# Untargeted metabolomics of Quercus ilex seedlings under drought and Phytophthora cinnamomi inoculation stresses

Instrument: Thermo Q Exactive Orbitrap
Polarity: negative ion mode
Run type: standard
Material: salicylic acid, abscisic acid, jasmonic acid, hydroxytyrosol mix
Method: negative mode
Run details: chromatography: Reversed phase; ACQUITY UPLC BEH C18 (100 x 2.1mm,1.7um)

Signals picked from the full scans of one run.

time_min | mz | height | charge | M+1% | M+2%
5.28 | 87.0086 | 5.1e5 | - | - | -
5.28 | 113.0110 | 1.7e5 | - | - | -
5.28 | 112.0041 | 9.7e4 | - | - | -
5.28 | 316.9054 | 7.7e4 | - | - | -
5.30 | 334.9107 | 1.5e5 | - | - | -
5.30 | 368.8676 | 1.1e5 | - | - | -
5.30 | 159.0661 | 1.0e5 | - | - | -
5.30 | 268.8774 | 9.9e4 | - | - | -
5.30 | 238.8804 | 8.5e4 | - | - | -
5.31 | 113.5546 | 6.3e5 | - | - | -
5.31 | 130.9835 | 9.2e4 | - | - | -
5.31 | 275.9057 | 7.5e4 | - | - | -
5.32 | 246.8943 | 9.6e4 | - | - | -
5.34 | 307.8904 | 1.6e5 | - | - | -
5.34 | 113.0158 | 1.2e5 | - | - | -
5.34 | 390.8496 | 1.1e5 | - | - | -
5.34 | 433.8719 | 8.5e4 | - | - | -
5.35 | 452.8713 | 1.1e5 | - | - | -
5.35 | 115.9959 | 9.3e4 | - | - | -
5.36 | 172.0231 | 9.0e4 | - | - | -
5.36 | 328.8795 | 8.4e4 | - | - | -
5.36 | 158.9282 | 7.9e4 | - | - | -
5.38 | 126.9048 | 1.1e6 | - | - | -
5.38 | 225.1129 | 3.3e5 | - | - | -
5.38 | 243.1234 | 1.5e5 | - | - | -
5.38 | 224.9124 | 1.3e5 | - | - | -
5.38 | 92.9279 | 1.2e5 | - | - | -
5.38 | 451.8199 | 8.9e4 | - | - | -
5.39 | 116.9240 | 9.6e4 | - | - | -
5.39 | 156.9001 | 8.6e4 | - | - | -
5.39 | 275.0383 | 7.5e4 | - | - | -
5.42 | 91.4602 | 1.1e5 | - | - | -
5.43 | 143.0864 | 9.6e5 | - | - | -
5.43 | 445.0591 | 9.3e5 | - | - | -
5.43 | 403.0925 | 7.8e5 | 1 | 28 | -
5.43 | 475.0917 | 7.0e5 | - | - | -
5.43 | 383.1072 | 6.2e5 | - | - | -
5.43 | 533.0800 | 6.2e5 | - | - | -
5.43 | 549.0961 | 5.1e5 | - | - | -
5.43 | 239.1438 | 3.9e5 | - | - | -
5.43 | 563.0691 | 2.8e5 | - | - | -
5.43 | 543.0789 | 2.8e5 | - | - | -
5.43 | 471.0797 | 2.2e5 | - | - | -
5.43 | 248.9467 | 2.1e5 | - | - | -
5.43 | 585.0514 | 1.9e5 | - | - | -
5.43 | 181.0716 | 1.2e5 | - | - | -
5.43 | 113.0053 | 1.0e5 | - | - | -
5.43 | 112.8493 | 8.6e4 | - | - | -
5.43 | 113.5483 | 8.5e4 | - | - | -
5.44 | 112.4196 | 5.7e5 | - | - | -
5.44 | 221.1327 | 4.4e5 | - | - | -
5.44 | 520.9092 | 4.3e5 | - | - | -
5.44 | 248.9712 | 2.5e5 | - | - | -
5.44 | 248.9735 | 2.3e5 | - | - | -
5.44 | 266.9183 | 1.1e5 | - | - | -
5.46 | 113.5535 | 5.0e5 | - | - | -
5.46 | 319.0817 | 3.7e5 | - | - | -
5.46 | 212.8815 | 1.2e5 | - | - | -
5.46 | 163.0399 | 9.6e4 | - | - | -
5.47 | 99.9255 | 2.9e5 | - | - | -
5.47 | 111.0089 | 9.5e4 | - | - | -
5.50 | 371.8494 | 9.7e4 | - | - | -
5.50 | 254.8529 | 9.6e4 | - | - | -
5.51 | 259.1184 | 1.3e5 | - | - | -
5.51 | 110.9851 | 8.1e4 | - | - | -
5.53 | 113.5552 | 7.7e5 | - | - | -
5.53 | 112.4199 | 7.3e5 | - | - | -
5.53 | 127.0399 | 9.6e4 | - | - | -
5.53 | 97.4219 | 8.1e4 | - | - | -
5.54 | 266.9044 | 1.1e5 | - | - | -
5.54 | 421.8828 | 8.4e4 | - | - | -
5.54 | 103.9202 | 7.5e4 | - | - | -
5.55 | 211.9178 | 2.8e5 | - | - | -
5.55 | 320.8875 | 1.1e5 | - | - | -
5.55 | 103.9765 | 9.4e4 | - | - | -
5.55 | 195.0634 | 8.6e4 | - | - | -
5.57 | 225.1129 | 7.4e5 | 1 | 13 | -
5.57 | 173.0816 | 5.2e5 | - | - | -
5.57 | 135.9017 | 1.0e5 | - | - | -
5.58 | 115.9203 | 9.5e5 | - | - | -
5.58 | 415.1368 | 8.4e5 | - | - | -
5.58 | 445.1263 | 5.4e5 | - | - | -
5.58 | 377.8663 | 3.6e5 | - | - | -
5.58 | 248.9723 | 1.5e5 | - | - | -
5.59 | 170.9443 | 3.5e5 | - | - | -
5.59 | 112.9591 | 2.0e5 | - | - | -
5.59 | 451.8198 | 8.8e4 | - | - | -
5.59 | 213.9104 | 7.7e4 | - | - | -
5.61 | 113.5557 | 4.8e5 | - | - | -
5.61 | 241.1077 | 1.0e5 | - | - | -
5.61 | 157.0867 | 9.4e4 | - | - | -
5.61 | 213.9147 | 8.4e4 | - | - | -
5.61 | 101.9806 | 8.2e4 | - | - | -
5.61 | 215.8681 | 7.8e4 | - | - | -
5.62 | 216.0127 | 4.2e5 | - | - | -
5.62 | 115.9960 | 1.2e5 | - | - | -
5.62 | 184.9435 | 9.4e4 | - | - | -
5.62 | 92.9278 | 9.3e4 | - | - | -
5.62 | 443.8646 | 8.4e4 | - | - | -
5.62 | 142.9287 | 7.9e4 | - | - | -
